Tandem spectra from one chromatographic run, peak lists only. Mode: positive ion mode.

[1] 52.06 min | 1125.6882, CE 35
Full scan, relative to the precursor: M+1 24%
864.493:12 865.477:15 899.640:13 949.398:10 994.797:20 995.667:59 996.721:38 1038.640:32 1039.744:19 1062.765:11 1063.774:10 1066.601:999 1067.642:654 1096.691:31 1097.668:21 1106.656:235 1107.710:169

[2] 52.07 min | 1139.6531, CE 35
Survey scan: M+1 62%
879.310:11 914.525:10 1010.635:39 1053.577:35 1081.591:999 1082.604:18 1111.614:35 1121.597:370

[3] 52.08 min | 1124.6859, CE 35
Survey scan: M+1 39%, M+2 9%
863.549:22 864.651:18 898.652:21 948.540:12 949.556:21 994.581:67 995.579:69 1037.586:25 1038.680:43 1061.781:14 1062.673:16 1065.620:999 1066.661:989 1067.611:16 1095.726:36 1096.786:28 1105.663:207 1106.616:250

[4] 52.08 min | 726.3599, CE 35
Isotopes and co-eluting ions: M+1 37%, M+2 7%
432.036:23 447.495:35 455.117:44 461.496:27 467.672:59 555.210:35 585.490:59 609.322:999 610.254:53 612.827:137 613.444:156 614.084:109 621.553:63 639.451:66 640.445:70 667.577:69 692.433:46 707.583:146

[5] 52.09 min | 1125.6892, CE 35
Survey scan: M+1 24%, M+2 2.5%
864.559:15 865.544:11 899.596:16 995.667:75 996.680:38 1038.647:39 1039.660:21 1062.738:11 1066.606:999 1067.631:575 1096.696:39 1097.816:20 1106.689:221 1107.652:154

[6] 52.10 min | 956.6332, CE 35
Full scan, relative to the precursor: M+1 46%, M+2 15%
341.160:147 597.487:103 605.475:75 609.672:92 611.249:92 614.956:98 615.683:999 625.348:82 676.662:107 677.636:125 685.644:115 699.569:118 862.210:152 865.944:125 868.863:146 888.850:184 907.757:86 937.546:291

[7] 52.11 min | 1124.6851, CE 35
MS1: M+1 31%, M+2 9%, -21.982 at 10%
863.438:21 864.566:19 882.357:13 898.561:12 899.597:11 949.657:12 994.589:66 995.623:67 1037.676:24 1038.672:34 1062.657:19 1065.653:768 1066.638:999 1067.489:11 1095.638:23 1096.710:42 1105.684:176 1106.643:223

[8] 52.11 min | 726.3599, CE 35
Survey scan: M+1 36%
293.203:103 323.148:195 334.042:111 367.210:145 507.594:118 557.420:122 559.338:130 577.404:258 607.640:100 608.622:295 609.514:999 612.413:105 613.627:716 614.550:164 639.327:299 665.752:107 707.559:195 708.282:224

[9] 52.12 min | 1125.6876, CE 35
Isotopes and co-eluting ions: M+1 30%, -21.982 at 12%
863.544:10 864.579:20 899.796:18 949.638:17 994.952:22 995.678:69 996.764:38 1038.669:40 1039.680:26 1062.691:16 1063.721:11 1066.073:194 1066.712:999 1067.644:752 1096.553:48 1097.729:33 1106.644:266 1107.640:190

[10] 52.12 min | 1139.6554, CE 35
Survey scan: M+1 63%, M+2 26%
914.568:18 1010.619:35 1053.582:34 1080.970:97 1081.661:999 1082.650:12 1111.608:34 1121.633:406

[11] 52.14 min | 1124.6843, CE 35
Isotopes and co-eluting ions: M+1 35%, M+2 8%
863.605:28 864.622:17 898.592:20 899.674:12 949.626:12 994.584:66 995.678:71 1037.649:33 1038.669:42 1061.675:16 1062.760:15 1065.630:935 1066.649:999 1067.582:12 1095.642:45 1096.720:38 1105.654:227 1106.652:242

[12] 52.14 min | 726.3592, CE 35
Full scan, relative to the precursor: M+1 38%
363.409:121 382.227:72 460.251:109 557.449:265 577.376:136 609.216:999 610.245:77 613.628:343 614.518:80 628.408:103 648.879:104 656.393:88 661.969:72 663.506:186 679.902:89 706.662:293 707.776:91 708.767:144

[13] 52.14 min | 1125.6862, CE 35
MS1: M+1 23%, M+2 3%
864.565:27 899.576:17 900.611:12 950.654:13 994.705:16 995.647:61 996.718:75 1038.581:30 1039.725:41 1062.808:13 1063.777:18 1066.631:986 1067.658:999 1068.477:13 1096.688:29 1097.740:35 1106.666:219 1107.679:271

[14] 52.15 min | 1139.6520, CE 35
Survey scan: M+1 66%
914.579:17 1010.518:45 1053.658:31 1080.939:78 1081.640:999 1082.619:11 1111.615:32 1121.619:405

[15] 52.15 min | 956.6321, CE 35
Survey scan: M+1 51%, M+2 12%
325.268:379 341.398:544 355.124:465 430.999:627 536.360:372 615.641:999 647.414:435 648.425:340 667.475:357 669.122:467 675.465:336 684.229:614 685.065:380 700.125:393 757.547:411 828.816:323 904.185:729 937.657:794

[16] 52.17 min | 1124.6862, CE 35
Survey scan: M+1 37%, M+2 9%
863.490:27 864.526:15 898.479:21 899.524:14 948.511:12 949.594:13 994.623:72 995.623:65 1037.739:37 1038.753:32 1061.687:14 1065.701:999 1066.647:832 1095.641:36 1096.677:35 1105.676:215 1106.665:215

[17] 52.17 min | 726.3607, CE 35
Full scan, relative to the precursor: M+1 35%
317.182:148 336.308:149 383.254:117 400.332:114 443.304:128 469.275:225 470.078:150 553.378:131 571.238:116 575.912:187 596.650:317 607.860:124 609.286:921 613.451:999 614.579:245 638.572:146 693.404:115 708.728:459

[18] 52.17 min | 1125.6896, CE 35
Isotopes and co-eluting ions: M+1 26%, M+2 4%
864.529:16 865.612:13 899.571:14 949.670:12 994.690:13 995.617:67 996.589:51 1038.711:37 1039.662:21 1062.743:17 1066.618:999 1067.658:700 1096.642:37 1097.725:27 1106.645:231 1107.755:192

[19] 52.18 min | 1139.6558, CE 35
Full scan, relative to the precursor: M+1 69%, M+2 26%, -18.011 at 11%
914.487:11 1009.979:14 1010.716:33 1053.584:35 1081.573:999 1082.610:10 1111.523:35 1121.614:380

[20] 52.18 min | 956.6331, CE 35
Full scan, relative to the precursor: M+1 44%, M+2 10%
337.411:211 371.348:120 505.685:182 608.759:115 615.512:999 641.274:120 643.447:174 663.373:142 668.228:113 669.021:242 683.277:210 684.329:145 685.180:283 699.421:246 830.713:139 869.682:185 909.583:156 910.375:185

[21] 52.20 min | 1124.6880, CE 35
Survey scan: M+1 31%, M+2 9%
863.590:18 864.459:15 881.600:10 898.561:18 899.672:18 994.590:58 995.622:73 1037.866:26 1038.733:32 1062.628:15 1065.692:638 1066.676:999 1067.584:13 1095.553:21 1096.736:38 1105.690:139 1106.652:258

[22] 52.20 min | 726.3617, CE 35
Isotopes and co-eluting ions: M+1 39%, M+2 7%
390.419:90 413.374:102 437.337:70 447.239:68 470.414:71 499.121:73 557.432:186 563.901:129 569.052:91 585.801:162 609.123:999 612.445:80 613.465:142 639.195:116 640.737:86 679.507:244 707.445:127 708.185:159

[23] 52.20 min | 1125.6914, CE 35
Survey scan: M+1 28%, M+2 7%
864.533:19 865.583:24 899.591:16 900.603:18 950.756:13 994.974:13 995.712:44 996.688:78 1038.778:18 1039.635:41 1063.543:12 1066.608:668 1067.654:999 1068.561:11 1096.580:23 1097.633:44 1106.558:126 1107.752:280

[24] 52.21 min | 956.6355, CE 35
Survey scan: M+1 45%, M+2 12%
593.377:136 597.740:197 610.306:302 614.911:187 615.706:999 624.498:147 646.743:123 647.461:191 669.133:115 674.390:135 675.441:425 684.516:252 699.510:392 713.183:110 722.376:178 775.230:176 810.414:114 920.210:196

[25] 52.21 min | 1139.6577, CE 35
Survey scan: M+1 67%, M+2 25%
879.484:13 914.510:15 1010.547:27 1053.607:27 1081.586:999 1082.627:15 1111.626:28 1121.639:431

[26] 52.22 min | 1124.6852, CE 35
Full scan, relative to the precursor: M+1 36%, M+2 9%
863.470:24 864.608:23 898.529:24 899.509:18 948.666:16 949.624:14 994.598:73 995.652:62 1037.636:30 1038.662:35 1061.672:13 1062.654:15 1065.679:999 1066.638:991 1095.624:26 1096.621:37 1105.690:239 1106.659:256

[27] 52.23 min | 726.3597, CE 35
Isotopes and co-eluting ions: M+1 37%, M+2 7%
290.250:53 367.084:163 413.337:127 427.410:78 469.147:84 515.274:119 556.776:67 557.605:57 558.714:67 597.454:55 609.216:999 613.236:370 614.674:220 639.401:226 640.600:56 667.510:53 688.060:112 707.461:455

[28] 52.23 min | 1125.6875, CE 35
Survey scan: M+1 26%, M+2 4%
864.473:14 865.501:16 899.507:17 950.730:16 995.703:46 996.621:61 1038.660:21 1039.632:40 1062.637:14 1063.777:15 1065.822:72 1066.623:688 1067.633:999 1068.553:19 1096.593:19 1097.698:42 1106.667:164 1107.748:264

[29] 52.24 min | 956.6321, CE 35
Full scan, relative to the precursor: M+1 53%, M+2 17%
370.863:292 428.909:255 597.619:251 610.083:247 614.891:511 615.705:999 645.525:291 668.228:243 669.102:281 672.452:310 676.735:200 682.781:207 699.550:212 705.722:326 902.325:203 913.711:203 937.495:356 939.131:483

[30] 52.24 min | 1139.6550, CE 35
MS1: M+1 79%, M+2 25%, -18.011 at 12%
914.626:14 1010.567:45 1053.606:27 1081.552:999 1082.720:24 1111.681:31 1120.945:33 1121.628:376 1122.580:10

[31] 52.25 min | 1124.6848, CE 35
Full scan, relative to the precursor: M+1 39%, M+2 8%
863.462:27 864.631:20 898.620:15 899.703:10 948.569:13 949.639:13 994.553:68 995.637:61 1037.644:30 1038.662:50 1061.671:14 1062.720:15 1065.681:980 1066.650:999 1095.660:39 1096.711:37 1105.697:230 1106.652:256

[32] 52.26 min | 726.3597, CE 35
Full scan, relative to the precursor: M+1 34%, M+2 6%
339.420:126 395.382:108 514.286:141 552.294:62 557.648:233 564.621:251 586.497:67 596.526:57 609.316:999 613.149:505 613.951:214 614.732:55 619.536:129 640.558:76 681.471:80 697.467:197 707.358:340 708.565:278

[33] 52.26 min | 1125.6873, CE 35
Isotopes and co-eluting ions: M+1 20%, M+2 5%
864.550:22 865.609:15 882.504:12 899.546:17 900.596:14 994.812:15 995.688:75 996.682:56 1038.799:41 1039.750:38 1062.591:12 1065.929:110 1066.692:992 1067.649:999 1096.740:33 1097.717:35 1106.642:243 1107.656:243

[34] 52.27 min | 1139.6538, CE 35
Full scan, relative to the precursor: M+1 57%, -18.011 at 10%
914.484:14 1010.531:43 1053.724:22 1081.600:999 1082.521:13 1111.695:26 1121.602:391

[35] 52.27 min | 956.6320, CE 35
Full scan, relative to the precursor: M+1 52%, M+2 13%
342.126:221 537.392:226 554.366:320 609.491:636 610.769:484 614.546:233 615.474:999 616.407:231 621.783:235 645.450:261 649.404:223 663.433:235 700.526:223 885.668:624 888.296:228 907.603:238 937.326:328 938.794:780

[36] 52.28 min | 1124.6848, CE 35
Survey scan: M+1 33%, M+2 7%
785.526:11 863.484:23 864.594:18 898.480:16 948.656:13 994.589:75 995.589:67 1037.624:27 1038.759:35 1061.684:13 1062.798:19 1065.661:999 1066.637:887 1095.630:30 1096.708:36 1105.690:246 1106.631:223

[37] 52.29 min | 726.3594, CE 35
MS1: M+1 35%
318.156:346 355.382:139 403.999:140 413.291:415 499.312:183 513.300:181 519.009:144 527.193:226 609.434:999 611.739:390 613.528:958 621.619:355 628.726:151 638.483:156 639.380:309 640.133:193 698.580:398 707.794:952

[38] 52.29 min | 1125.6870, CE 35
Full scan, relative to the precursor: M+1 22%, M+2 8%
864.523:27 865.509:11 882.474:14 899.619:14 949.755:12 994.646:11 995.651:58 996.641:50 1038.693:26 1039.665:25 1062.822:14 1063.792:11 1066.592:999 1067.650:728 1096.650:30 1097.737:26 1106.625:225 1107.666:180

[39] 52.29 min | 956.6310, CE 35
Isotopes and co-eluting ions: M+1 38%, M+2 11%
375.417:239 431.076:194 461.777:232 609.081:276 611.227:303 615.565:999 659.632:276 669.352:747 675.506:290 684.713:825 699.358:253 743.245:206 772.591:319 838.646:294 841.281:245 869.659:280 910.664:208 937.704:294

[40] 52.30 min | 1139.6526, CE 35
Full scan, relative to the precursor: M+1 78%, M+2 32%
914.519:15 1010.648:35 1053.626:26 1081.579:999 1111.559:23 1121.616:354

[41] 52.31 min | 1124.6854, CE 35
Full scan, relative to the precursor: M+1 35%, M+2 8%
863.449:18 864.317:13 882.444:11 898.745:14 899.533:11 994.500:47 995.668:73 1037.739:17 1038.707:41 1065.667:469 1066.647:999 1095.545:14 1096.762:41 1105.856:114 1106.721:279

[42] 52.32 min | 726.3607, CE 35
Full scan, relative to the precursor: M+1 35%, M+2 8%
349.221:160 355.876:109 434.509:111 469.682:83 516.503:102 529.439:99 576.403:132 591.518:105 608.623:129 609.377:999 613.094:397 613.741:349 635.634:126 639.776:219 697.511:170 707.512:171 708.688:349 710.320:94

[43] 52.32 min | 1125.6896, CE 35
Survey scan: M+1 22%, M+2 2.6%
864.481:21 865.484:16 899.391:22 900.667:11 995.611:73 996.704:43 1038.680:32 1039.651:32 1062.719:14 1063.765:13 1066.094:198 1066.699:999 1067.644:863 1079.615:12 1096.629:44 1097.682:32 1106.671:256 1107.687:267

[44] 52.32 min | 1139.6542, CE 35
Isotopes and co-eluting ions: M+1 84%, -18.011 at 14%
1010.551:37 1053.603:29 1081.527:999 1111.582:32 1121.623:393

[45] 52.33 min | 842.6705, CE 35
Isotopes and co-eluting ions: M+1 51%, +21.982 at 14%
478.554:20 519.378:16 521.402:28 553.761:52 563.649:35 564.656:18 612.253:18 644.674:42 662.555:165 669.444:18 680.471:999 695.854:34 768.305:35 777.458:24 806.573:20 820.063:20 823.665:23 824.581:92

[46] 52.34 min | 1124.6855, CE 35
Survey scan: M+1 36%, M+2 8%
863.438:23 864.599:21 898.526:20 899.590:16 948.590:10 994.622:79 995.734:63 1037.670:35 1038.630:36 1061.709:15 1062.751:16 1065.694:999 1066.647:934 1095.666:43 1096.702:36 1105.738:216 1106.717:226

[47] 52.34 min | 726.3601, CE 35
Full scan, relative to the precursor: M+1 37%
350.908:29 414.038:43 445.186:54 537.069:31 542.236:40 609.213:999 613.545:323 623.283:37 627.454:60 633.357:41 639.757:160 659.869:56 664.913:72 672.884:34 679.587:59 681.235:81 707.436:213 708.508:203

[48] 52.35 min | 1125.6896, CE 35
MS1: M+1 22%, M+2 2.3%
864.567:17 865.573:11 899.699:19 995.645:60 996.640:37 1038.718:27 1039.749:26 1062.691:10 1063.741:11 1066.641:999 1067.641:601 1096.598:38 1097.636:32 1106.705:216 1107.787:175

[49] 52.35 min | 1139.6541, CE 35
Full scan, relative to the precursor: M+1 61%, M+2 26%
879.429:10 914.516:15 1010.580:43 1053.558:26 1081.581:999 1082.624:18 1111.816:26 1120.966:23 1121.630:378

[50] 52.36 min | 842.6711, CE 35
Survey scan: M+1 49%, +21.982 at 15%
490.083:17 558.290:17 564.725:18 569.390:23 583.939:17 585.394:21 644.263:19 662.567:97 669.723:55 680.492:999 733.462:23 749.151:38 768.135:33 770.703:22 781.732:20 802.332:28 824.452:89 825.348:24

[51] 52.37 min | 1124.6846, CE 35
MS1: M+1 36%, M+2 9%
863.546:23 864.652:14 898.606:18 899.541:15 949.577:12 994.627:76 995.716:52 1037.653:40 1038.643:29 1061.739:14 1062.784:12 1065.664:999 1066.640:781 1067.601:11 1095.741:38 1096.784:33 1105.727:220 1106.690:200

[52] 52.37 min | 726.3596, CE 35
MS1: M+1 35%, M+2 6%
440.919:37 452.510:40 469.266:89 483.356:48 497.522:110 527.434:37 541.304:65 553.612:46 558.534:113 609.217:999 612.322:108 613.128:89 613.781:46 639.412:80 640.491:51 651.907:127 707.235:103 708.435:392

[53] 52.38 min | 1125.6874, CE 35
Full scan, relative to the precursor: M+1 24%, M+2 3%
864.537:19 865.543:11 899.555:12 994.695:12 995.666:69 996.707:35 1038.701:30 1039.641:22 1062.748:12 1066.645:999 1067.606:513 1096.700:37 1097.665:20 1106.709:249 1107.699:131

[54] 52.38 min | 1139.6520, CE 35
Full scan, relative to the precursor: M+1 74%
914.524:14 1010.476:49 1053.751:26 1080.964:87 1081.620:999 1111.608:27 1121.623:439

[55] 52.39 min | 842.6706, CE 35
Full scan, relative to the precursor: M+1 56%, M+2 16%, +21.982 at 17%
569.517:14 598.389:17 602.578:19 616.256:29 643.483:24 662.579:120 680.447:999 714.439:21 754.691:25 796.899:17 801.847:14 807.293:17 810.266:15 812.050:15 819.318:47 823.679:18 824.567:36 825.395:45

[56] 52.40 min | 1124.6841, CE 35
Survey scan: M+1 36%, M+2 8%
863.551:22 864.549:16 898.516:12 994.613:70 995.599:81 1037.606:23 1038.569:43 1061.817:16 1062.728:13 1065.603:814 1066.629:999 1067.538:12 1095.632:28 1096.658:29 1105.656:205 1106.609:242

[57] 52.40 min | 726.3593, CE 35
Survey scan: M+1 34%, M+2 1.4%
259.262:136 313.969:154 361.352:378 452.444:137 469.090:269 469.725:280 608.703:912 609.351:417 613.402:999 614.509:693 622.611:189 631.306:171 638.396:203 639.300:166 640.428:295 652.143:280 681.391:154 708.527:208

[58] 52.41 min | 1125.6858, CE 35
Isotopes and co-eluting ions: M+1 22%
864.536:16 865.599:11 899.492:18 949.914:11 994.556:13 995.634:73 996.698:49 1038.643:35 1039.704:27 1062.663:19 1063.777:12 1065.955:144 1066.667:999 1067.662:736 1096.600:44 1097.742:29 1106.638:274 1107.759:191

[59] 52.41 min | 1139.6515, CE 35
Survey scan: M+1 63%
914.520:13 1010.552:44 1053.593:34 1080.856:64 1081.626:999 1082.815:16 1111.630:24 1120.975:18 1121.653:357

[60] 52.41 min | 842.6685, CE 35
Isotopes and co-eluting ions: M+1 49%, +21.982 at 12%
399.459:20 438.203:12 505.510:13 527.540:18 643.743:35 644.641:25 662.556:143 680.532:999 681.900:13 692.454:15 717.976:15 767.884:17 768.875:14 777.366:39 798.691:19 819.303:18 820.288:23 824.630:96

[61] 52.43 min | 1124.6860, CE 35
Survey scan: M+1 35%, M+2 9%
863.510:21 864.536:27 898.775:11 949.602:14 994.661:56 995.765:58 1037.640:26 1038.636:38 1062.845:18 1065.730:659 1066.652:999 1095.595:21 1096.660:33 1105.687:146 1106.683:231

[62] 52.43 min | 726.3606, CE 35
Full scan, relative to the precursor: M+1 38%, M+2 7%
377.397:214 475.227:71 483.650:71 484.430:126 518.514:106 529.777:85 544.321:156 557.484:73 596.747:293 609.388:999 614.452:121 627.504:89 639.233:208 665.545:73 682.023:114 689.432:116 707.391:350 708.333:122

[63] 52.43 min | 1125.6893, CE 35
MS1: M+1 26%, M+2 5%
864.633:15 865.545:12 899.619:10 950.663:10 995.480:53 996.639:67 1038.485:27 1039.732:41 1063.753:15 1066.603:695 1067.612:999 1096.672:22 1097.739:38 1106.636:146 1107.676:268

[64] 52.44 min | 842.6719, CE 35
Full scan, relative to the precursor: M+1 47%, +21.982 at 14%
352.123:14 357.963:30 371.762:15 543.625:14 545.388:21 623.599:22 629.828:19 662.666:122 680.411:999 681.240:34 756.469:16 760.890:34 783.558:40 809.937:53 823.761:48 824.671:64 825.480:18 833.055:24

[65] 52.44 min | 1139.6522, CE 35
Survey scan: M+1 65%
914.575:19 1010.577:39 1053.644:35 1081.035:111 1081.657:999 1082.749:15 1111.772:34 1121.609:420

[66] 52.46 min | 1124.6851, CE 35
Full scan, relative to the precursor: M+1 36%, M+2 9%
863.543:23 864.557:13 898.496:16 994.615:73 995.739:59 1037.662:35 1038.661:36 1061.602:14 1062.741:12 1065.668:999 1066.622:834 1095.659:42 1096.731:27 1105.676:232 1106.642:219

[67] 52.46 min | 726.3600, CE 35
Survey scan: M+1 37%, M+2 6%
385.448:163 435.258:215 469.959:126 495.257:140 497.530:143 538.991:181 553.491:242 578.187:135 608.799:384 609.462:999 613.769:432 614.617:241 628.515:154 639.142:135 640.866:193 707.640:805 708.580:233 709.260:174

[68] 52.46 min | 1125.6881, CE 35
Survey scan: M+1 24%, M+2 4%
864.535:30 865.648:11 899.617:16 949.465:11 994.737:16 995.619:76 996.709:45 1038.650:41 1039.621:29 1062.660:19 1063.711:11 1066.076:197 1066.710:999 1067.653:644 1096.626:43 1097.704:24 1106.637:251 1107.667:191

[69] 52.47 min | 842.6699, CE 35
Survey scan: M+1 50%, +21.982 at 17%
382.386:14 494.598:14 499.355:21 533.190:14 600.623:14 642.669:14 644.593:35 662.622:77 680.513:999 746.731:13 752.546:29 756.505:21 760.273:24 777.433:16 819.831:15 823.986:20 824.658:58 833.914:14

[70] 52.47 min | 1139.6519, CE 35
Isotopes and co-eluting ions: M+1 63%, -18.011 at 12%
914.488:11 1010.555:41 1053.612:43 1081.031:74 1081.684:999 1082.540:15 1111.607:34 1121.633:395

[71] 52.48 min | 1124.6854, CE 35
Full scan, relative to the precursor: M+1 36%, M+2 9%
863.525:23 864.475:19 898.617:15 899.603:21 949.686:13 994.566:63 995.676:65 1037.772:35 1038.724:45 1061.677:13 1062.717:17 1065.653:794 1066.663:999 1095.554:31 1096.685:36 1105.640:178 1106.703:270

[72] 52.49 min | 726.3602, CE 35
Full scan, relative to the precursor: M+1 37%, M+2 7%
308.375:67 309.261:62 391.283:273 463.355:102 493.663:126 507.428:145 574.618:62 609.169:999 613.422:502 614.260:97 627.203:62 639.480:170 663.231:119 680.482:110 707.385:130 708.572:206 709.473:95 712.353:88

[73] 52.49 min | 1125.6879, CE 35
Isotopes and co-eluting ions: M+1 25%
864.535:15 865.623:17 899.676:12 995.602:56 996.646:71 1038.606:20 1039.723:36 1062.899:14 1063.851:17 1066.589:664 1067.627:999 1068.618:14 1079.695:10 1096.715:21 1097.752:36 1106.631:140 1107.611:245

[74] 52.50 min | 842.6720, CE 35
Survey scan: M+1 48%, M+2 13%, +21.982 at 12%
561.448:26 570.404:18 611.509:13 618.841:13 629.794:21 662.728:56 680.487:999 683.924:17 711.404:33 729.932:23 767.888:20 777.379:33 789.965:17 801.354:18 809.564:14 811.295:21 819.533:19 824.815:93

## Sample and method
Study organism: Brassica oleracea var. capitata
MS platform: LTQ-FT (Thermo Fisher Scientific)
Run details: tissue: leaf; organism: Brassica oleracea var. capitata; cultivar: YR Tenkuu
Dataset: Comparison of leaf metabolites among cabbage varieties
